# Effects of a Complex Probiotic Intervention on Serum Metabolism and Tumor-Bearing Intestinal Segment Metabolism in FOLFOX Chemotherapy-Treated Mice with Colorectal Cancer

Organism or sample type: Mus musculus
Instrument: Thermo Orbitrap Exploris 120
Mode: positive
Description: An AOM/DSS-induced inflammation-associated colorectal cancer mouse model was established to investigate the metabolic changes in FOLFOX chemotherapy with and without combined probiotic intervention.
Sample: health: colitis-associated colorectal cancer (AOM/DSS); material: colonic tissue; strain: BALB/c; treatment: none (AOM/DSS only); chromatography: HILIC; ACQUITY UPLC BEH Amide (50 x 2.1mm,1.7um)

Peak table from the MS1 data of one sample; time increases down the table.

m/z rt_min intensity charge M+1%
85.028 3.12 2.4e5 - -
267.014 3.12 2.1e5 - -
622.726 3.12 1.9e5 1 43
85.030 3.12 1.8e5 - -
398.770 3.12 1.6e5 - -
356.778 3.12 1.4e5 - -
479.737 3.12 1.3e5 - -
308.197 3.12 1.3e5 - -
735.572 3.12 1.3e5 - -
229.155 3.12 1.2e5 - -
306.048 3.13 1.0e6 - -
298.813 3.13 8.6e5 - -
274.151 3.13 2.5e5 - -
112.050 3.13 2.2e5 - -
256.082 3.13 1.2e5 - -
151.144 3.14 1.4e6 - -
218.138 3.14 9.3e5 - -
114.031 3.14 4.3e5 - -
123.088 3.15 1.1e6 - -
159.194 3.15 1.1e6 - -
83.120 3.15 7.3e5 - -
167.244 3.15 5.7e5 - -
185.998 3.15 1.3e5 - -
120.011 3.15 1.2e5 - -
130.086 3.16 3.6e5 - -
252.998 3.16 1.9e5 - -
399.765 3.16 1.8e5 - -
120.097 3.16 1.2e5 - -
131.118 3.18 9.4e5 1 7
177.087 3.18 8.3e5 - -
146.081 3.18 6.6e5 - -
216.868 3.18 3.4e5 - -
259.140 3.18 2.1e5 - -
317.819 3.18 1.9e5 - -
212.852 3.18 1.6e5 - -
196.097 3.19 3.6e5 - -
282.839 3.19 2.1e5 - -
259.176 3.19 1.7e5 - -
186.112 3.19 1.6e5 - -
114.091 3.19 1.4e5 - -
245.106 3.20 2.0e6 1 7
160.097 3.20 1.9e6 1 8
159.168 3.20 7.2e5 - -
302.218 3.20 4.9e5 - -
184.090 3.20 4.3e5 1 14
129.113 3.20 3.0e5 - -
332.031 3.20 2.7e5 - -
201.117 3.20 2.1e5 - -
285.119 3.20 2.0e5 - -
198.135 3.20 1.7e5 - -
240.866 3.20 1.6e5 - -
200.176 3.20 1.6e5 - -
212.091 3.20 1.5e5 - -
157.061 3.20 1.3e5 - -
198.076 3.21 1.3e6 - -
317.193 3.21 6.9e5 1 12
283.062 3.21 4.4e5 - -
276.065 3.21 2.5e5 - -
157.097 3.21 2.2e5 - -
277.049 3.21 1.6e5 - -
170.117 3.21 1.6e5 - -
194.117 3.21 1.5e5 - -
125.071 3.21 1.5e5 - -
199.119 3.21 1.4e5 - -
259.038 3.21 1.3e5 - -
174.112 3.21 1.3e5 - -
195.076 3.21 1.3e5 - -
207.097 3.22 1.3e6 - -
143.081 3.22 9.1e5 - -
75.055 3.22 6.7e5 - -
294.181 3.22 4.6e5 - -
172.072 3.22 3.3e5 - -
140.118 3.22 2.7e5 - -
283.009 3.22 2.2e5 - -
360.955 3.22 2.1e5 1 22
189.087 3.22 1.7e5 - -
111.055 3.22 1.6e5 - -
375.198 3.22 1.6e5 - -
267.035 3.22 1.5e5 - -
174.160 3.22 1.5e5 - -
184.060 3.22 1.2e5 - -
165.102 3.22 1.2e5 - -
83.060 3.24 2.0e6 - -
230.186 3.24 1.9e6 1 10
74.096 3.24 1.1e6 - -
104.070 3.24 8.8e5 - -
109.076 3.24 7.0e5 - -
97.076 3.24 6.7e5 - -
271.912 3.24 5.7e5 - -
84.081 3.24 4.8e5 - -
88.112 3.24 3.8e5 - -
160.108 3.24 3.5e5 - -
152.070 3.24 3.4e5 - -
222.988 3.24 2.9e5 - -
245.161 3.24 2.8e5 - -
106.086 3.24 2.5e5 - -
293.894 3.24 2.1e5 - -
309.868 3.24 2.1e5 - -
216.123 3.24 2.1e5 - -
125.107 3.24 2.0e5 - -
188.103 3.24 2.0e5 - -
198.124 3.24 2.0e5 - -
89.071 3.24 1.9e5 - -
100.076 3.24 1.6e5 - -
173.103 3.25 1.1e6 1 6
148.097 3.25 6.6e5 1 8
144.982 3.25 5.5e5 - -
255.938 3.25 3.2e5 - -
207.014 3.25 1.7e5 - -
165.065 3.25 1.7e5 - -
145.133 3.25 1.6e5 - -
242.150 3.25 1.5e5 - -
216.134 3.26 2.0e5 - -
320.163 3.26 1.9e5 - -
130.159 3.26 1.6e5 - -
179.907 3.26 1.4e5 - -
170.129 3.26 1.2e5 - -
136.062 3.27 5.3e5 - -
258.145 3.27 4.3e5 - -
122.081 3.27 3.4e5 - -
146.980 3.27 2.9e5 - -
123.941 3.27 2.9e5 - -
156.077 3.27 2.4e5 - -
88.076 3.27 2.1e5 - -
215.139 3.27 2.0e5 - -
200.894 3.27 2.0e5 - -
74.060 3.27 1.5e5 - -
148.060 3.27 1.5e5 - -
112.062 3.27 1.4e5 - -
147.113 3.27 1.4e5 - -
120.081 3.27 1.4e5 - -
85.076 3.27 1.3e5 - -
228.196 3.27 1.3e5 - -
292.175 3.27 1.3e5 - -
407.228 3.27 1.2e5 - -
132.066 3.28 2.0e6 - -
72.081 3.28 1.9e6 1 4
114.066 3.28 1.6e6 - -
182.092 3.28 1.5e6 1 8
89.107 3.28 1.3e6 1 4
288.203 3.28 1.3e6 1 12
177.087 3.28 1.0e6 - -
78.956 3.28 6.4e5 - -
128.070 3.28 6.3e5 - -
103.050 3.28 6.0e5 - -
248.124 3.28 5.4e5 - -
331.209 3.28 3.9e5 - -
157.083 3.28 3.4e5 - -
142.134 3.28 3.1e5 - -
213.123 3.28 3.1e5 - -
117.102 3.28 3.0e5 - -
266.865 3.28 2.8e5 - -
206.102 3.28 2.7e5 - -
357.224 3.28 2.6e5 - -
269.161 3.28 2.5e5 - -
103.123 3.28 2.2e5 - -
179.118 3.28 2.1e5 - -
257.124 3.28 2.0e5 - -
163.050 3.28 1.8e5 - -
164.082 3.28 1.6e5 - -
86.060 3.28 1.5e5 - -
290.150 3.28 1.4e5 - -
128.082 3.28 1.3e5 - -
159.076 3.28 1.3e5 - -
298.187 3.28 1.2e5 - -
144.927 3.30 1.5e6 - -
322.187 3.30 1.5e6 - -
200.103 3.30 1.1e6 - -
250.892 3.30 8.8e5 - -
254.147 3.30 8.6e5 - -
91.058 3.30 8.0e5 - -
184.920 3.30 4.3e5 - -
227.114 3.30 3.6e5 - -
203.150 3.30 2.5e5 - -
188.128 3.30 2.3e5 - -
230.113 3.30 2.2e5 - -
345.947 3.31 8.9e5 - -
269.039 3.31 7.7e5 - -
247.057 3.31 7.7e5 - -
290.884 3.31 6.4e5 - -
291.021 3.31 6.3e5 - -
385.940 3.31 4.1e5 - -
361.978 3.31 3.9e5 - -
451.911 3.31 3.3e5 - -
229.962 3.31 1.5e5 - -
180.978 3.31 1.5e5 - -
164.930 3.31 1.4e5 - -
116.082 3.32 2.1e6 1 5
134.019 3.32 1.6e6 - -
216.022 3.32 6.3e5 - -
99.055 3.32 5.6e5 - -
321.986 3.32 5.3e5 - -
132.089 3.32 5.0e5 - -
132.060 3.32 3.3e5 - -
266.923 3.32 2.6e5 - -
189.970 3.32 2.3e5 - -
120.966 3.32 2.3e5 - -
122.071 3.32 1.6e5 - -
467.942 3.32 1.5e5 - -
318.900 3.33 2.1e6 - -
144.985 3.33 8.6e5 - -
296.918 3.33 8.3e5 - -
484.885 3.33 8.2e5 - -
460.924 3.33 7.8e5 - -
298.025 3.33 6.9e5 - -
262.122 3.33 6.3e5 - -
202.969 3.33 5.6e5 - -
294.939 3.33 5.6e5 - -
650.871 3.33 4.5e5 - -
614.811 3.33 4.3e5 - -
256.014 3.33 4.0e5 - -
254.983 3.33 3.9e5 - -
378.921 3.33 3.3e5 - -
135.003 3.33 3.0e5 - -
308.933 3.33 2.8e5 - -
242.961 3.33 2.3e5 - -
274.935 3.33 2.3e5 - -
758.815 3.33 2.1e5 - -
272.957 3.33 2.1e5 - -
710.891 3.33 1.9e5 - -
670.874 3.33 1.9e5 - -
880.834 3.33 1.9e5 - -
634.813 3.33 1.9e5 - -
816.855 3.33 1.5e5 - -
348.926 3.33 1.3e5 - -
271.973 3.33 1.3e5 - -
538.968 3.34 2.4e6 1 14
438.916 3.34 2.2e6 1 8
515.007 3.34 2.2e6 - -
364.008 3.34 2.1e6 - -
400.903 3.34 2.1e6 - -
387.969 3.34 1.9e6 - -
496.958 3.34 1.6e6 1 9
340.046 3.34 1.5e6 - -
298.036 3.34 1.5e6 - -
504.888 3.34 1.4e6 - -
562.930 3.34 1.4e6 - -
376.942 3.34 1.2e6 - -
520.919 3.34 1.1e6 - -
329.092 3.34 1.1e6 - -
458.945 3.34 9.9e5 - -
620.972 3.34 9.7e5 - -
540.948 3.34 8.8e5 - -
284.972 3.34 8.7e5 - -
462.903 3.34 8.1e5 - -
404.001 3.34 7.8e5 - -
170.032 3.34 7.6e5 - -
449.969 3.34 7.5e5 - -
546.886 3.34 7.5e5 - -
597.010 3.34 7.3e5 - -
146.019 3.34 6.9e5 - -
586.891 3.34 6.8e5 - -
469.972 3.34 6.5e5 - -
644.932 3.34 6.4e5 - -
446.011 3.34 6.3e5 - -
652.850 3.34 6.3e5 - -
542.927 3.34 6.3e5 - -
158.030 3.34 6.1e5 - -
622.951 3.34 6.0e5 - -
516.988 3.34 5.7e5 - -
155.056 3.34 5.7e5 - -
493.933 3.34 5.6e5 - -
471.951 3.34 5.5e5 - -
628.889 3.34 5.4e5 - -
482.906 3.34 5.4e5 - -
578.961 3.34 5.3e5 - -
518.966 3.34 5.3e5 - -
520.945 3.34 5.3e5 - -
564.910 3.34 5.3e5 - -
566.888 3.34 5.3e5 - -
390.994 3.34 5.3e5 - -
624.930 3.34 5.2e5 - -
506.867 3.34 5.1e5 - -
595.952 3.34 5.0e5 - -
544.907 3.34 4.8e5 - -
365.987 3.34 4.6e5 - -
648.891 3.34 4.6e5 - -
522.925 3.34 4.6e5 - -
544.880 3.34 4.5e5 - -
568.868 3.34 4.4e5 - -
533.952 3.34 4.4e5 - -
208.938 3.34 4.2e5 - -
551.975 3.34 4.1e5 - -
646.912 3.34 4.0e5 - -
626.911 3.34 4.0e5 - -
270.977 3.34 3.8e5 - -
588.871 3.34 3.7e5 - -
730.895 3.34 3.7e5 - -
509.965 3.34 3.6e5 - -
679.934 3.34 3.4e5 - -
668.894 3.34 3.3e5 - -
472.997 3.34 3.2e5 - -
555.933 3.34 3.2e5 - -
344.984 3.34 3.1e5 - -
602.922 3.34 3.1e5 - -
106.971 3.34 3.1e5 - -
531.972 3.34 3.0e5 - -
728.914 3.34 2.9e5 - -
573.970 3.34 2.9e5 - -
763.916 3.34 2.9e5 - -
426.987 3.34 2.8e5 - -
732.874 3.34 2.7e5 - -
198.022 3.34 2.4e5 - -
672.852 3.34 2.3e5 - -
90.976 3.34 2.3e5 - -
575.936 3.34 2.2e5 - -
785.897 3.34 2.1e5 - -
706.933 3.34 2.0e5 - -
172.979 3.34 2.0e5 - -
796.852 3.34 1.9e5 - -
626.882 3.34 1.9e5 - -
869.880 3.34 1.8e5 - -
708.914 3.34 1.8e5 - -
723.898 3.34 1.8e5 - -
931.880 3.34 1.7e5 - -
953.862 3.34 1.6e5 - -
878.855 3.34 1.4e5 - -
794.874 3.34 1.3e5 - -
783.919 3.34 1.3e5 - -
528.849 3.35 7.4e5 - -
524.904 3.35 6.6e5 - -
511.970 3.35 5.3e5 - -
427.963 3.35 5.1e5 - -
590.850 3.35 4.7e5 - -
164.029 3.35 3.8e5 - -
701.916 3.35 2.8e5 - -
617.934 3.35 2.8e5 - -
411.010 3.35 2.5e5 - -
904.796 3.35 2.0e5 - -
639.916 3.35 1.9e5 - -
847.899 3.35 1.7e5 - -
267.107 3.35 1.6e5 - -
305.157 3.35 1.3e5 - -
402.882 3.36 2.1e6 - -
446.846 3.36 1.9e6 - -
462.878 3.36 1.1e6 - -
380.899 3.36 5.6e5 - -
329.007 3.36 4.4e5 - -
568.842 3.36 3.5e5 - -
87.080 3.36 1.5e5 - -
247.004 3.37 5.4e5 - -
804.758 3.37 2.1e5 - -
118.061 3.39 1.9e6 - -
654.829 3.39 1.5e6 - -
548.865 3.39 1.2e6 1 16
676.811 3.39 1.1e6 1 17
884.793 3.39 6.9e5 1 31
252.928 3.39 6.0e5 - -
486.839 3.39 5.7e5 - -
552.810 3.39 4.6e5 - -
610.863 3.39 4.0e5 - -
1050.777 3.39 2.6e5 - -
833.783 3.39 2.4e5 - -
780.799 3.39 2.2e5 - -
198.069 3.39 2.2e5 - -
547.883 3.39 2.1e5 - -
1032.748 3.39 2.1e5 - -
895.782 3.39 2.0e5 - -
917.766 3.39 1.9e5 - -
875.775 3.39 1.6e5 - -
424.864 3.40 2.0e6 - -
486.864 3.40 1.6e6 - -
570.847 3.40 1.6e6 1 13
632.847 3.40 1.3e6 1 16
716.830 3.40 9.7e5 1 31
630.868 3.40 7.1e5 1 18
800.811 3.40 6.9e5 1 19
738.811 3.40 6.4e5 - -
822.794 3.40 5.4e5 - -
698.795 3.40 5.4e5 - -
906.776 3.40 5.3e5 - -
714.850 3.40 5.0e5 - -
1052.758 3.40 4.7e5 - -
968.776 3.40 4.3e5 1 32
694.847 3.40 4.2e5 1 35
358.892 3.40 4.2e5 - -
401.898 3.40 4.1e5 - -
990.757 3.40 3.9e5 - -
811.801 3.40 3.7e5 - -
674.832 3.40 3.7e5 - -
734.852 3.40 3.3e5 - -
778.827 3.40 3.1e5 - -
798.831 3.40 3.0e5 - -
736.832 3.40 3.0e5 - -
636.793 3.40 2.9e5 - -
712.870 3.40 2.7e5 - -
853.792 3.40 2.6e5 - -
926.782 3.40 2.6e5 - -
844.775 3.40 2.5e5 - -
979.765 3.40 2.5e5 - -
820.814 3.40 2.5e5 - -
948.764 3.40 2.5e5 - -
720.775 3.40 2.3e5 - -
608.886 3.40 2.3e5 - -
692.866 3.40 2.2e5 - -
966.796 3.40 2.2e5 - -
1134.763 3.40 2.0e5 - -
358.918 3.40 2.0e5 - -
592.803 3.40 1.8e5 - -
658.775 3.40 1.7e5 - -
